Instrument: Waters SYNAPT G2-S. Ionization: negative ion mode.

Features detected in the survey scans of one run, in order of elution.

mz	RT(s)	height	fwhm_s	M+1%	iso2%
173.997	741	2.9e2	34	-	-
280.971	741	2.6e2	16	-	-
183.011	742	3.4e2	22	-	-
423.985	743	2.4e2	20	-	-
353.032	744	2.8e2	6	-	-
279.162	745	2.4e2	20	-	-
269.044	745	2.4e2	8	-	-
327.192	746	4.0e2	15	-	-
124.016	746	2.2e2	7	-	-
393.172	747	6.0e2	20	-	-
218.986	747	2.7e2	13	-	-
351.221	748	7.8e2	11	34	-
425.258	749	1.2e3	11	36	-
213.976	749	3.4e2	5	-	-
356.162	749	2.2e2	13	-	-
327.180	751	5.5e2	31	23	-
322.214	751	3.3e2	18	-	-
189.039	752	9.3e2	66	-	-
525.034	752	2.8e2	13	-	-
353.139	752	2.2e2	9	-	-
321.210	754	1.8e3	14	-	-
337.036	754	4.4e2	5	-	-
336.908	754	2.3e2	27	-	-
425.362	755	6.7e2	6	-	-
151.012	755	4.2e2	20	-	-
335.226	755	3.0e2	18	-	-
134.035	755	2.3e2	15	-	-
147.067	757	3.1e2	12	-	-
200.994	758	5.9e2	5	-	-
483.273	758	2.7e2	14	-	-
438.978	759	3.8e2	7	-	-
215.002	759	3.1e2	49	-	-
296.949	760	2.7e2	9	-	-
349.205	761	4.3e2	13	-	-
567.023	763	2.4e2	8	-	-
133.051	763	2.3e2	3	-	-
469.285	765	5.2e2	12	-	-
106.040	765	4.4e2	52	-	-
187.097	765	2.7e2	53	-	-
130.041	768	4.5e2	23	-	-
395.248	770	6.3e2	10	-	-
335.226	770	3.5e2	10	-	-
381.174	770	2.6e2	7	-	-
168.989	772	3.0e2	8	-	-
120.056	773	3.5e2	52	-	-
335.228	775	3.3e2	4	-	-
513.309	775	2.8e2	22	-	-
306.918	775	2.4e2	12	-	-
356.160	777	3.9e2	15	-	-
418.029	778	2.2e2	8	-	-
160.018	780	4.5e2	24	-	-
124.051	780	2.3e2	8	-	-
865.507	781	2.5e2	7	-	-
365.235	782	2.9e2	10	-	-
378.013	782	2.5e2	9	-	-
209.080	783	2.5e2	11	-	-
407.188	783	2.4e2	22	-	-
439.380	784	3.8e2	6	-	-
145.052	785	2.9e2	23	-	-
131.036	788	3.6e2	14	-	-
365.238	789	3.6e2	13	-	-
439.274	789	2.3e2	15	-	-
340.204	791	7.5e2	27	-	-
481.428	791	3.5e2	9	-	-
172.063	791	2.9e2	13	-	-
341.198	794	4.1e2	5	-	-
341.143	794	2.3e2	10	-	-
339.200	795	3.3e3	27	-	-
567.025	795	2.8e2	7	-	-
168.003	796	3.7e2	16	-	-
218.986	796	3.7e2	3	-	-
321.212	796	3.2e2	4	-	-
483.275	796	2.3e2	21	-	-
268.038	797	8.4e2	6	-	-
205.966	797	5.4e2	7	-	-
168.989	797	5.2e2	5	-	-
188.987	797	4.1e2	4	-	-
183.950	797	3.7e2	17	-	-
282.992	797	3.4e2	7	-	-
279.164	797	2.4e2	23	-	-
199.007	799	4.3e3	3	-	-
205.978	799	4.2e3	3	-	-
336.031	799	3.5e3	3	-	-
215.001	799	3.4e3	4	-	-
306.919	799	3.2e3	4	8	-
418.028	799	3.1e3	3	-	-
349.003	799	3.0e3	5	-	-
166.000	799	2.9e3	3	24	-
416.996	799	2.9e3	3	-	-
215.991	799	2.8e3	3	-	-
383.080	799	2.7e3	3	-	-
258.991	799	2.6e3	5	-	-
208.993	799	2.5e3	4	-	-
351.055	799	2.4e3	3	-	-
121.029	799	2.2e3	5	-	-
377.069	799	2.1e3	3	-	-
333.008	799	2.1e3	5	-	-
228.010	799	1.9e3	3	-	-
322.894	799	1.6e3	3	-	-
200.985	799	1.6e3	4	-	-
269.044	799	1.5e3	3	-	-
470.948	799	1.4e3	3	-	-
231.015	799	1.4e3	3	-	-
393.065	799	1.3e3	3	-	-
179.882	799	1.3e3	3	-	-
201.994	799	1.3e3	3	-	-
343.026	799	1.2e3	3	-	-
452.993	799	1.2e3	3	-	-
369.028	799	1.1e3	3	-	-
183.002	799	1.1e3	3	-	-
206.986	799	1.1e3	3	-	-
551.047	799	1.1e3	5	-	-
168.014	799	1.1e3	3	-	-
485.019	799	1.0e3	4	-	-
125.024	799	9.8e2	3	-	-
450.942	799	8.9e2	3	-	-
446.059	799	8.6e2	7	-	-
253.050	799	8.2e2	5	-	-
280.974	799	7.9e2	7	-	-
468.969	799	7.9e2	5	-	-
450.920	799	7.8e2	8	-	-
468.951	799	7.7e2	3	-	-
351.018	799	7.5e2	3	-	-
119.050	799	7.2e2	3	-	-
273.077	799	6.8e2	3	-	-
395.008	799	6.5e2	3	-	-
206.977	799	6.4e2	5	-	-
135.971	799	6.3e2	5	-	-
442.953	799	6.0e2	8	-	-
220.979	799	6.0e2	4	-	-
222.999	799	5.9e2	3	-	-
466.916	799	5.4e2	3	-	-
525.033	799	5.2e2	4	-	-
370.984	799	4.4e2	6	-	-
224.002	799	4.4e2	5	-	-
218.013	799	4.3e2	3	-	-
378.011	799	4.2e2	4	-	-
144.923	799	3.9e2	4	-	-
204.030	799	3.8e2	3	-	-
248.973	799	3.8e2	3	-	-
354.988	799	3.7e2	5	-	-
539.051	799	3.4e2	4	-	-
541.032	799	3.3e2	5	-	-
499.175	799	2.9e2	6	-	-
294.182	799	2.4e2	14	-	-
228.980	800	5.8e2	13	-	-
248.960	801	4.3e3	3	-	-
186.929	801	8.5e2	5	-	-
571.291	801	7.0e2	6	-	-
171.957	801	6.0e2	4	-	-
322.887	803	2.6e3	4	-	-
146.961	803	1.4e3	6	-	-
276.882	803	9.4e2	4	-	-
102.971	803	4.1e2	11	-	-
242.944	803	2.7e2	8	-	-
130.966	804	4.3e3	7	-	-
500.227	804	3.1e2	12	82	-
450.848	804	2.3e2	7	-	-
310.870	805	6.2e2	11	-	-
136.922	805	3.4e2	21	-	-
200.881	805	2.3e2	11	-	-
212.983	806	4.5e2	11	-	-
248.899	807	4.7e2	5	-	-
525.036	807	4.1e2	6	-	-
499.218	807	2.7e2	9	-	-
953.437	807	2.2e2	9	-	-
116.928	808	1.3e3	6	-	-
541.031	808	2.9e2	9	-	-
529.066	809	2.7e3	9	25	11
200.986	809	4.2e2	15	-	-
422.983	811	1.2e3	7	22	19
160.018	811	4.9e2	8	-	-
215.002	811	4.4e2	7	-	-
353.034	811	3.0e2	8	-	-
199.008	811	2.7e2	9	-	-
205.977	811	2.4e2	12	-	-
321.044	812	2.7e3	8	14	-
200.997	812	1.2e3	6	-	-
401.000	812	8.0e2	7	-	-
218.997	812	7.3e2	8	-	-
207.994	812	5.9e2	9	-	-
337.039	812	5.1e2	6	-	-
170.885	812	4.6e2	10	-	-
204.981	812	4.4e2	7	-	-
121.029	812	3.4e2	9	-	-
551.051	812	3.3e2	7	-	-
213.976	812	2.5e2	11	-	-
248.901	813	5.7e2	11	-	-
296.617	813	5.3e2	7	-	-
320.037	813	5.1e2	9	-	-
208.897	813	4.4e2	5	-	-
164.927	813	4.3e2	12	-	-
171.957	813	3.2e2	17	-	-
186.856	814	1.1e3	6	-	-
160.842	814	7.9e2	6	-	-
162.839	814	7.6e2	6	-	-
276.898	814	3.5e2	7	-	-
184.876	814	3.3e2	8	-	-
313.061	814	2.6e2	21	-	-
411.979	815	1.2e3	21	34	-
